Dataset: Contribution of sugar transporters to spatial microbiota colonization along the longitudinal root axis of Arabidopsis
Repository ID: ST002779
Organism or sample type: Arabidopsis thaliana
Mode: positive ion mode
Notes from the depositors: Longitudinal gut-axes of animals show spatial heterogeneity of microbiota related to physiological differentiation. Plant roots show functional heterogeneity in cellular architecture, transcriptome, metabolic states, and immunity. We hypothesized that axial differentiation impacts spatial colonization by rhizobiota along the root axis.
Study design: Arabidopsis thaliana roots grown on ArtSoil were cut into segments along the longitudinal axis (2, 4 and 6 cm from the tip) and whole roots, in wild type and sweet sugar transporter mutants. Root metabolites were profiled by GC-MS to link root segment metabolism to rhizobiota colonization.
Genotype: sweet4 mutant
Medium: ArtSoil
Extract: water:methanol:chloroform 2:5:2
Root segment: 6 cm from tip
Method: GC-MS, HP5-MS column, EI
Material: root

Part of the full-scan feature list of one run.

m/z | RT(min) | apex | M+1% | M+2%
415.0 | 12.50 | 2.9e3 | - | -
267.0 | 12.50 | 2.6e3 | - | -
401.0 | 12.50 | 7.1e3 | 41 | 27
245.1 | 12.50 | 3.9e3 | 27 | -
243.1 | 12.54 | 2.5e3 | - | -
217.1 | 12.55 | 4.5e3 | - | -
191.0 | 12.57 | 3.0e3 | - | -
171.0 | 12.66 | 2.4e3 | - | -
99.1 | 12.66 | 2.1e3 | - | -
102.0 | 12.67 | 4.7e3 | - | -
113.0 | 12.67 | 2.4e3 | - | -
206.0 | 12.67 | 2.1e3 | - | -
115.1 | 12.67 | 1.2e4 | - | -
130.0 | 12.67 | 1.2e4 | - | -
215.1 | 12.67 | 1.2e4 | - | -
333.1 | 12.67 | 1.2e4 | 35 | 26
134.0 | 12.67 | 1.1e4 | - | -
204.1 | 12.67 | 1.0e4 | - | -
118.1 | 12.67 | 9.4e3 | - | -
216.1 | 12.67 | 9.0e3 | - | -
114.0 | 12.67 | 8.6e3 | - | -
72.0 | 12.67 | 8.6e3 | - | -
203.0 | 12.67 | 7.9e3 | - | -
172.1 | 12.67 | 7.3e3 | - | -
144.1 | 12.67 | 6.4e3 | - | -
169.0 | 12.67 | 5.2e3 | - | -
244.1 | 12.67 | 5.0e3 | - | -
191.0 | 12.67 | 4.5e3 | - | -
129.0 | 12.67 | 4.5e3 | - | -
174.0 | 12.67 | 4.3e3 | - | -
84.0 | 12.67 | 3.8e3 | - | -
125.0 | 12.67 | 3.5e3 | - | -
242.0 | 12.67 | 3.2e3 | - | -
86.0 | 12.67 | 2.9e3 | - | -
61.0 | 12.67 | 2.8e3 | - | -
205.1 | 12.67 | 2.8e3 | - | -
158.0 | 12.67 | 2.4e3 | - | -
90.0 | 12.67 | 2.3e3 | - | -
350.1 | 12.67 | 2.3e3 | 19 | -
363.1 | 12.67 | 2.0e3 | 32 | -
